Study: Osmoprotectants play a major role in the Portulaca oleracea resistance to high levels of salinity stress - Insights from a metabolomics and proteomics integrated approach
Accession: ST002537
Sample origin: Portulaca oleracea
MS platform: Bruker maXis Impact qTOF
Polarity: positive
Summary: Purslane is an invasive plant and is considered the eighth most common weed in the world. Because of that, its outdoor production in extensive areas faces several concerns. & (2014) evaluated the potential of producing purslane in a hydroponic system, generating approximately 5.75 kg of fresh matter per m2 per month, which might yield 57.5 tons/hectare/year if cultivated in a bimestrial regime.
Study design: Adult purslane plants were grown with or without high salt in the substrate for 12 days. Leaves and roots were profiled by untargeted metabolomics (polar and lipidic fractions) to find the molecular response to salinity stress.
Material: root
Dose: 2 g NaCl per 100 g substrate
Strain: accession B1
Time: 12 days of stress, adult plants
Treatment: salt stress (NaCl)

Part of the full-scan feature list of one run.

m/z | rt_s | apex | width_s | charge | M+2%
373.346 | 5 | 5.4e3 | 3 | 1 | -
351.360 | 5 | 5.2e3 | 1 | - | -
1557.952 | 5 | 5.2e3 | 3 | 1 | -
387.362 | 5 | 5.1e3 | 1 | 1 | -
327.268 | 5 | 4.9e3 | 3 | - | -
391.392 | 5 | 4.6e3 | 1 | - | -
419.424 | 5 | 4.5e3 | 3 | 1 | -
310.236 | 5 | 4.1e3 | 3 | - | -
289.180 | 5 | 4.0e3 | 5 | - | -
399.358 | 5 | 3.6e3 | 3 | - | -
355.297 | 5 | 3.2e3 | 3 | - | -
385.347 | 5 | 3.2e3 | 1 | 1 | -
415.394 | 5 | 3.1e3 | 1 | - | -
695.143 | 5 | 3.1e3 | 3 | - | -
390.378 | 5 | 3.0e3 | 1 | - | -
369.315 | 5 | 2.8e3 | 3 | - | -
401.377 | 5 | 2.8e3 | 3 | - | -
531.477 | 5 | 2.7e3 | 2 | - | -
383.332 | 5 | 2.7e3 | 2 | - | -
447.456 | 5 | 2.5e3 | 2 | - | -
417.408 | 5 | 2.3e3 | 3 | - | -
372.331 | 5 | 2.3e3 | 3 | - | -
501.467 | 5 | 2.2e3 | 3 | - | -
427.389 | 5 | 1.9e3 | 2 | - | -
557.529 | 5 | 1.9e3 | 3 | - | -
473.435 | 5 | 1.8e3 | 3 | - | -
967.065 | 5 | 1.8e3 | 3 | - | -
571.543 | 5 | 1.7e3 | 3 | - | -
402.380 | 5 | 1.7e3 | 3 | - | -
293.175 | 5 | 1.9e5 | 3 | 1 | -
294.206 | 5 | 6.1e4 | 3 | 1 | 4
663.453 | 5 | 3.3e4 | 3 | 1 | 13
680.480 | 5 | 1.3e4 | 3 | 1 | 17
310.201 | 5 | 1.2e4 | 3 | - | -
550.628 | 5 | 1.1e4 | 3 | 1 | 12
368.425 | 5 | 1.1e4 | 2 | 1 | -
522.597 | 5 | 9.8e3 | 3 | 1 | -
309.279 | 5 | 9.4e3 | 3 | 1 | -
740.552 | 5 | 8.0e3 | 2 | 1 | 17
354.284 | 5 | 7.7e3 | 3 | - | -
626.659 | 5 | 7.7e3 | 3 | 1 | 16
598.629 | 5 | 6.9e3 | 3 | - | -
305.247 | 5 | 5.4e3 | 3 | 1 | -
494.566 | 5 | 5.0e3 | 3 | 1 | -
337.311 | 5 | 4.9e3 | 3 | - | -
304.297 | 5 | 4.2e3 | 2 | - | -
784.577 | 5 | 4.1e3 | 2 | 1 | -
301.216 | 5 | 4.0e3 | 3 | - | -
313.252 | 5 | 3.9e3 | 3 | - | -
299.237 | 5 | 3.7e3 | 3 | 1 | -
520.421 | 5 | 3.6e3 | 2 | - | -
570.596 | 5 | 3.3e3 | 3 | - | -
341.282 | 5 | 3.2e3 | 3 | - | -
562.431 | 5 | 3.1e3 | 2 | - | -
738.535 | 5 | 3.1e3 | 2 | 1 | -
292.154 | 5 | 2.8e3 | 4 | - | -
309.169 | 5 | 2.6e3 | 3 | - | -
340.394 | 5 | 2.6e3 | 2 | - | -
586.379 | 5 | 2.4e3 | 2 | - | -
502.374 | 5 | 2.3e3 | 2 | - | -
384.384 | 5 | 2.0e3 | 2 | - | -
296.190 | 5 | 2.0e3 | 4 | - | -
311.237 | 5 | 2.0e3 | 3 | - | -
371.227 | 5 | 2.0e3 | 2 | - | -
498.328 | 5 | 2.0e3 | 2 | - | -
916.742 | 5 | 2.0e3 | 2 | - | -
435.360 | 5 | 1.9e3 | 3 | - | -
828.602 | 5 | 1.8e3 | 2 | 1 | -
590.425 | 5 | 1.8e3 | 2 | - | -
298.274 | 5 | 1.7e3 | 3 | - | -
322.048 | 6 | 3.5e5 | 2 | 1 | 1
652.499 | 6 | 1.5e4 | 2 | 1 | 17
608.473 | 6 | 1.4e4 | 2 | 1 | -
696.525 | 6 | 1.3e4 | 2 | 1 | 17
299.161 | 6 | 1.1e4 | 2 | 1 | -
564.447 | 6 | 8.5e3 | 2 | 1 | -
363.312 | 6 | 6.9e3 | 2 | 1 | -
650.483 | 6 | 6.8e3 | 2 | - | -
297.240 | 6 | 5.8e3 | 2 | - | -
606.457 | 6 | 5.1e3 | 2 | 1 | -
285.334 | 6 | 5.0e3 | 2 | - | -
694.509 | 6 | 4.8e3 | 2 | 1 | -
337.251 | 6 | 4.6e3 | 2 | 1 | -
292.191 | 6 | 4.3e3 | 2 | - | -
298.238 | 6 | 4.3e3 | 2 | - | -
325.201 | 6 | 4.3e3 | 3 | - | -
370.222 | 6 | 3.5e3 | 3 | - | -
352.897 | 6 | 3.3e3 | 2 | - | -
328.321 | 6 | 3.3e3 | 2 | 1 | -
326.269 | 6 | 3.2e3 | 2 | - | -
388.393 | 6 | 3.1e3 | 2 | - | -
542.353 | 6 | 3.0e3 | 2 | - | -
315.155 | 6 | 2.8e3 | 3 | - | -
377.329 | 6 | 2.7e3 | 2 | - | -
312.362 | 6 | 2.7e3 | 2 | - | -
300.289 | 6 | 2.6e3 | 2 | - | -
312.254 | 6 | 2.6e3 | 2 | - | -
356.352 | 6 | 2.6e3 | 2 | - | -
326.198 | 6 | 2.5e3 | 3 | - | -
546.400 | 6 | 2.5e3 | 2 | - | -
634.451 | 6 | 2.3e3 | 2 | 1 | -
1310.978 | 6 | 2.2e3 | 3 | - | -
329.245 | 6 | 2.0e3 | 2 | - | -
367.270 | 6 | 1.8e3 | 2 | - | -
319.202 | 6 | 1.8e3 | 2 | - | -
326.306 | 6 | 1.7e3 | 2 | - | -
430.914 | 6 | 5.3e4 | 2 | 1 | -
446.887 | 6 | 1.1e4 | 2 | - | -
838.835 | 6 | 9.5e3 | 2 | - | -
294.939 | 6 | 6.9e3 | 2 | - | -
702.862 | 6 | 6.7e3 | 2 | - | -
566.888 | 6 | 6.6e3 | 2 | - | -
974.810 | 6 | 6.0e3 | 2 | - | -
285.221 | 6 | 4.8e3 | 3 | - | -
854.810 | 6 | 4.0e3 | 2 | - | -
1110.785 | 6 | 3.6e3 | 2 | - | -
990.787 | 6 | 2.2e3 | 2 | - | -
1246.760 | 6 | 2.0e3 | 2 | - | -
694.141 | 7 | 5.3e3 | 3 | - | -
357.314 | 7 | 4.8e3 | 4 | - | -
1194.816 | 7 | 4.6e3 | 3 | 1 | 35
371.325 | 7 | 4.2e3 | 4 | - | -
306.285 | 7 | 3.2e3 | 2 | - | -
311.294 | 7 | 3.0e3 | 5 | - | -
433.440 | 7 | 2.7e3 | 3 | - | -
315.135 | 7 | 1.9e3 | 3 | - | -
1057.982 | 7 | 1.7e3 | 4 | - | -
622.029 | 7 | 6.1e5 | 2 | 1 | 2
922.009 | 7 | 5.1e5 | 2 | 1 | 2
1221.990 | 7 | 3.3e5 | 2 | 1 | 4
295.299 | 7 | 5.4e4 | 2 | 1 | -
323.331 | 7 | 2.8e4 | 2 | 1 | -
311.331 | 7 | 1.7e3 | 4 | - | -
1521.970 | 8 | 1.4e5 | 2 | 1 | 7
560.871 | 8 | 1.7e3 | 2 | - | -
659.984 | 9 | 3.1e3 | 4 | - | -
959.964 | 9 | 5.0e3 | 3 | 1 | -
1559.926 | 9 | 4.6e3 | 2 | 1 | -
1259.944 | 9 | 3.8e3 | 3 | 1 | -
356.909 | 9 | 1.7e3 | 46 | - | -
362.926 | 13 | 2.2e3 | 42 | - | -
457.262 | 15 | 1.7e3 | 46 | - | -
294.939 | 18 | 4.9e3 | 45 | - | -
310.913 | 18 | 2.3e3 | 41 | - | -
470.333 | 25 | 1.8e3 | 16 | - | -
304.895 | 27 | 1.8e3 | 43 | - | -
485.303 | 36 | 2.7e3 | 44 | - | -
288.921 | 44 | 4.0e3 | 44 | - | -
284.957 | 44 | 1.9e3 | 40 | - | -
586.359 | 50 | 1.8e3 | 20 | - | -
585.355 | 53 | 3.7e3 | 28 | - | -
450.155 | 54 | 1.8e3 | 4 | - | -
318.134 | 55 | 2.7e4 | 3 | 1 | -
480.166 | 55 | 5.2e3 | 4 | 1 | -
598.171 | 55 | 4.6e3 | 4 | 1 | 17
506.217 | 55 | 4.4e3 | 3 | 1 | -
420.145 | 55 | 2.4e3 | 5 | - | -
492.166 | 55 | 1.8e3 | 2 | - | -
316.118 | 55 | 1.5e4 | 2 | 1 | -
436.140 | 55 | 1.5e4 | 4 | 1 | 7
498.176 | 55 | 4.9e3 | 3 | 1 | -
302.139 | 55 | 3.5e3 | 3 | 1 | -
358.150 | 55 | 3.5e3 | 4 | 1 | -
466.150 | 55 | 3.1e3 | 3 | 1 | -
326.123 | 55 | 3.0e3 | 3 | - | -
334.128 | 55 | 2.5e3 | 4 | - | -
694.246 | 55 | 2.0e3 | 3 | - | -
468.166 | 55 | 2.0e3 | 5 | 1 | -
328.154 | 55 | 1.7e3 | 3 | - | -
348.145 | 56 | 3.0e4 | 3 | 1 | 3
339.104 | 56 | 7.7e3 | 4 | 1 | -
300.123 | 56 | 7.1e3 | 6 | - | -
330.134 | 56 | 6.3e3 | 4 | 1 | -
332.147 | 56 | 2.9e3 | 5 | 1 | 55
508.198 | 56 | 2.8e3 | 4 | 1 | -
641.248 | 56 | 2.2e3 | 3 | - | -
365.106 | 56 | 1.0e5 | 4 | 1 | 4
463.157 | 56 | 4.6e3 | 3 | 1 | -
548.186 | 56 | 4.1e3 | 3 | - | -
301.139 | 56 | 3.6e3 | 10 | - | -
447.159 | 56 | 2.1e3 | 6 | - | -
355.080 | 56 | 2.0e3 | 4 | - | -
545.199 | 56 | 1.9e3 | 3 | - | -
433.147 | 57 | 9.8e3 | 3 | 1 | 14
379.101 | 57 | 8.6e3 | 4 | 1 | -
492.202 | 57 | 5.9e3 | 5 | 1 | 18
663.227 | 57 | 4.2e3 | 2 | 1 | -
447.105 | 57 | 3.6e3 | 4 | 1 | -
329.172 | 57 | 3.1e3 | 21 | - | -
449.120 | 57 | 2.6e3 | 3 | - | -
337.089 | 57 | 2.5e3 | 4 | - | -
491.838 | 57 | 2.1e3 | 11 | 1 | -
423.064 | 57 | 2.1e3 | 3 | - | -
522.213 | 57 | 2.0e3 | 5 | 1 | -
490.186 | 57 | 1.9e3 | 4 | 1 | -
431.132 | 57 | 1.5e4 | 3 | 1 | -
647.236 | 57 | 6.7e3 | 3 | 1 | 25
625.254 | 57 | 6.7e3 | 4 | 1 | 16
395.075 | 57 | 4.9e3 | 3 | 1 | 19
532.193 | 57 | 3.9e3 | 3 | 1 | -
325.115 | 57 | 3.7e3 | 6 | - | -
409.150 | 57 | 2.1e3 | 3 | - | -
462.191 | 57 | 2.0e3 | 4 | - | -
360.150 | 57 | 1.9e3 | 4 | - | -
286.107 | 58 | 6.9e4 | 10 | 1 | 3
352.116 | 58 | 2.1e4 | 3 | 1 | 6
312.123 | 58 | 7.3e3 | 3 | 1 | -
542.192 | 58 | 6.4e3 | 4 | 1 | 23
530.159 | 58 | 3.2e3 | 3 | - | -
562.202 | 58 | 2.4e3 | 3 | 1 | -
323.074 | 58 | 2.1e3 | 4 | - | -
363.096 | 58 | 1.9e3 | 4 | - | -
338.089 | 58 | 1.8e3 | 4 | - | -
381.080 | 58 | 1.1e4 | 4 | - | -
368.090 | 58 | 8.8e3 | 3 | 1 | 13
413.121 | 58 | 5.5e3 | 4 | - | -
443.168 | 58 | 5.1e3 | 4 | 1 | -
514.165 | 58 | 3.8e3 | 5 | 1 | -
307.100 | 58 | 3.8e3 | 4 | - | -
382.126 | 58 | 3.7e3 | 2 | - | -
459.142 | 58 | 3.3e3 | 3 | 1 | 85
607.214 | 58 | 2.2e3 | 4 | - | -
342.135 | 58 | 2.0e3 | 4 | - | -
391.139 | 58 | 2.0e3 | 4 | - | -
323.103 | 59 | 4.3e3 | 4 | 1 | -
429.130 | 59 | 3.4e3 | 2 | - | -
343.128 | 59 | 3.3e3 | 4 | - | -
398.101 | 59 | 2.1e3 | 3 | - | -
429.096 | 59 | 1.8e3 | 4 | - | -
383.146 | 59 | 7.5e3 | 4 | 1 | 13
357.134 | 59 | 4.6e3 | 3 | - | -
413.156 | 59 | 4.0e3 | 4 | - | -
397.127 | 59 | 2.4e3 | 4 | - | -
327.125 | 59 | 2.0e3 | 3 | - | -
315.087 | 59 | 1.8e3 | 4 | - | -
373.129 | 59 | 1.7e3 | 5 | - | -
314.139 | 60 | 1.5e4 | 3 | 1 | -
336.121 | 60 | 1.1e4 | 3 | 1 | -
344.149 | 60 | 4.5e3 | 4 | - | -
399.121 | 60 | 4.1e3 | 3 | - | -
361.079 | 60 | 1.9e3 | 5 | - | -
379.112 | 60 | 3.4e3 | 2 | 1 | -
441.152 | 60 | 2.2e3 | 3 | - | -
321.112 | 60 | 1.7e3 | 3 | - | -
361.082 | 61 | 2.6e3 | 5 | - | -
395.089 | 61 | 2.3e3 | 2 | - | -
301.118 | 61 | 1.9e3 | 3 | - | -
353.230 | 62 | 2.4e3 | 3 | - | -
457.263 | 63 | 1.9e3 | 11 | - | -
351.215 | 63 | 1.7e3 | 4 | - | -
309.206 | 65 | 3.1e3 | 5 | - | -
349.198 | 66 | 1.8e3 | 4 | - | -
357.147 | 68 | 1.7e3 | 4 | - | -
293.211 | 69 | 3.2e3 | 5 | 1 | -
318.301 | 70 | 5.8e3 | 3 | 1 | -
325.144 | 70 | 3.1e3 | 3 | - | -
371.163 | 70 | 2.1e3 | 4 | - | -
424.362 | 71 | 1.7e3 | 5 | - | -
285.335 | 75 | 4.7e3 | 4 | - | -
485.294 | 78 | 6.8e3 | 4 | 1 | 12
331.217 | 81 | 2.1e3 | 4 | - | -
310.913 | 82 | 2.0e3 | 47 | - | -
634.452 | 82 | 1.7e3 | 5 | - | -
294.939 | 87 | 4.0e3 | 71 | - | -
483.382 | 89 | 1.8e3 | 4 | - | -
356.909 | 92 | 2.0e3 | 68 | - | -
533.280 | 94 | 2.3e3 | 4 | - | -
353.267 | 96 | 2.7e3 | 6 | - | -
574.520 | 96 | 2.4e3 | 5 | 1 | -
304.261 | 98 | 4.6e3 | 4 | - | -
379.283 | 98 | 1.7e3 | 5 | - | -
408.309 | 100 | 2.6e3 | 5 | - | -
955.570 | 100 | 1.8e3 | 5 | 1 | -
934.641 | 101 | 2.5e3 | 5 | 1 | -
424.283 | 102 | 2.1e3 | 7 | 1 | -
321.206 | 103 | 1.7e3 | 5 | - | -
362.926 | 105 | 2.2e3 | 36 | - | -
284.957 | 106 | 2.3e3 | 48 | - | -
629.402 | 107 | 2.0e3 | 9 | 1 | -
736.551 | 108 | 2.3e3 | 15 | 1 | -
632.562 | 109 | 2.6e3 | 7 | - | -
633.566 | 109 | 1.8e3 | 7 | - | -
602.551 | 111 | 4.0e3 | 7 | - | -
381.298 | 112 | 2.8e3 | 7 | 1 | -
603.555 | 112 | 2.6e3 | 4 | - | -
301.211 | 112 | 2.1e3 | 5 | - | -
310.311 | 113 | 9.1e3 | 5 | 1 | -
332.293 | 113 | 2.8e3 | 5 | 1 | -
471.797 | 117 | 1.8e3 | 3 | - | -
710.476 | 118 | 1.8e3 | 5 | 1 | -
336.327 | 119 | 3.0e3 | 6 | 1 | -
304.895 | 119 | 1.9e3 | 31 | - | -
740.523 | 119 | 1.9e3 | 5 | 1 | -
429.241 | 121 | 1.7e4 | 6 | 1 | 12
413.267 | 122 | 2.7e4 | 6 | 1 | 6
391.285 | 122 | 1.8e4 | 6 | 1 | 9
960.575 | 123 | 2.2e3 | 5 | - | -
959.570 | 125 | 3.3e3 | 6 | - | -
954.614 | 125 | 2.7e3 | 6 | 1 | 39
617.442 | 126 | 2.2e3 | 6 | 1 | -
657.433 | 127 | 2.8e3 | 7 | 1 | -
850.542 | 127 | 2.1e3 | 6 | - | -
1210.813 | 130 | 1.9e3 | 5 | - | -
712.491 | 131 | 8.2e3 | 7 | 1 | 14
717.446 | 131 | 2.7e3 | 7 | 1 | -
695.464 | 132 | 2.1e3 | 6 | 1 | -
312.326 | 133 | 2.5e3 | 6 | - | -
378.298 | 133 | 3.1e3 | 7 | - | -
906.716 | 135 | 1.9e3 | 6 | 1 | -
338.343 | 135 | 3.6e5 | 6 | 1 | 3
360.324 | 135 | 8.4e4 | 5 | 1 | 4
321.315 | 135 | 1.6e4 | 6 | 1 | -
675.676 | 135 | 1.4e4 | 5 | 1 | 16
697.658 | 135 | 4.4e3 | 5 | 1 | 21
376.298 | 136 | 2.8e4 | 6 | 1 | -
303.304 | 136 | 3.6e3 | 6 | - | -
1521.971 | 136 | 1.9e3 | 5 | - | -
961.585 | 140 | 2.9e3 | 6 | 1 | 36
568.428 | 140 | 1.8e3 | 9 | - | -
530.493 | 140 | 3.6e3 | 7 | 1 | -
956.630 | 140 | 3.3e3 | 5 | 1 | -
879.497 | 141 | 2.0e3 | 7 | - | -
835.533 | 142 | 5.5e3 | 7 | 1 | -
852.559 | 142 | 7.4e3 | 7 | 1 | -
857.514 | 142 | 4.3e3 | 7 | 1 | -
309.279 | 143 | 3.9e3 | 6 | - | -
441.298 | 143 | 2.7e3 | 12 | - | -
575.503 | 143 | 2.3e3 | 7 | - | -
457.266 | 143 | 2.3e3 | 17 | 1 | -
736.534 | 143 | 2.1e3 | 6 | 1 | -
719.461 | 146 | 5.7e3 | 8 | - | -
419.316 | 146 | 2.9e3 | 14 | - | -
688.491 | 146 | 5.8e3 | 7 | 1 | 16
778.538 | 147 | 8.1e3 | 7 | 1 | 27
599.503 | 147 | 2.9e3 | 8 | - | -
741.444 | 147 | 2.9e3 | 7 | 1 | -
714.507 | 147 | 2.4e4 | 7 | 1 | 15
697.480 | 147 | 4.8e3 | 7 | 1 | -
720.465 | 147 | 3.2e3 | 6 | 1 | -
600.507 | 148 | 2.1e3 | 7 | - | -
797.517 | 150 | 9.9e3 | 6 | 1 | 18
813.491 | 150 | 6.2e3 | 7 | 1 | 25
792.562 | 150 | 5.9e3 | 6 | 1 | -
467.386 | 151 | 2.2e3 | 7 | - | -
415.358 | 152 | 3.4e3 | 7 | 1 | -
728.522 | 153 | 1.8e3 | 7 | 1 | -
437.343 | 153 | 1.8e3 | 4 | - | -
760.512 | 153 | 1.8e3 | 7 | 1 | -
932.630 | 154 | 1.9e3 | 7 | 1 | -
738.548 | 154 | 5.1e3 | 7 | 1 | 18
716.567 | 154 | 3.4e3 | 7 | - | -
427.358 | 155 | 7.0e3 | 7 | 1 | -
685.464 | 155 | 2.6e3 | 7 | 1 | -
449.340 | 155 | 2.3e3 | 7 | - | -
465.313 | 155 | 2.6e3 | 6 | - | -
937.586 | 155 | 2.3e3 | 7 | 1 | -
645.472 | 155 | 2.3e3 | 7 | 1 | -
754.526 | 157 | 1.9e3 | 5 | 1 | -
963.601 | 157 | 5.0e3 | 7 | 1 | -
614.390 | 158 | 8.1e3 | 8 | - | -
437.360 | 158 | 1.9e3 | 5 | - | -
958.645 | 158 | 3.8e3 | 7 | 1 | 35
597.413 | 159 | 3.1e4 | 8 | 1 | -
615.389 | 160 | 3.8e3 | 8 | - | -
1159.836 | 161 | 5.2e3 | 6 | 1 | 40
665.400 | 161 | 1.8e3 | 8 | 1 | -
395.368 | 161 | 3.7e4 | 7 | 1 | 7
613.387 | 161 | 1.9e4 | 8 | - | -
592.457 | 161 | 1.2e4 | 7 | 1 | 17
1171.835 | 161 | 2.9e3 | 7 | 1 | -
738.507 | 162 | 3.7e3 | 7 | 1 | -
585.413 | 163 | 2.6e4 | 8 | 1 | 10
340.358 | 163 | 3.0e3 | 7 | 1 | -
285.279 | 163 | 1.7e3 | 8 | - | -
383.368 | 163 | 3.3e4 | 7 | 1 | 8
601.387 | 163 | 1.6e4 | 8 | 1 | 16
580.458 | 163 | 1.2e4 | 7 | 1 | 10
1147.835 | 163 | 3.2e3 | 6 | 1 | 33
551.503 | 163 | 1.8e3 | 6 | - | -
690.507 | 164 | 3.0e4 | 8 | 1 | 12
673.480 | 164 | 5.7e3 | 8 | 1 | -
695.462 | 165 | 7.5e3 | 8 | 1 | -
575.503 | 165 | 7.2e3 | 9 | 1 | 16
717.444 | 165 | 3.3e3 | 8 | 1 | -
723.517 | 165 | 1.8e3 | 8 | 1 | -
367.376 | 165 | 2.0e3 | 6 | - | -
427.358 | 166 | 3.6e3 | 9 | - | -
1195.821 | 166 | 3.5e3 | 8 | - | -
590.441 | 166 | 2.1e3 | 8 | - | -
415.360 | 166 | 1.9e3 | 7 | - | -
780.554 | 166 | 3.3e4 | 8 | 1 | 16
366.374 | 166 | 4.0e3 | 7 | - | -
595.397 | 166 | 2.0e3 | 6 | 1 | -
429.373 | 167 | 2.6e3 | 9 | 1 | -
599.371 | 167 | 2.5e3 | 6 | 1 | -
583.397 | 167 | 2.3e3 | 7 | - | -
802.537 | 167 | 2.0e3 | 11 | - | -
1194.818 | 167 | 3.9e3 | 7 | - | -
522.598 | 167 | 1.9e3 | 7 | - | -
578.445 | 168 | 1.7e3 | 13 | 1 | -
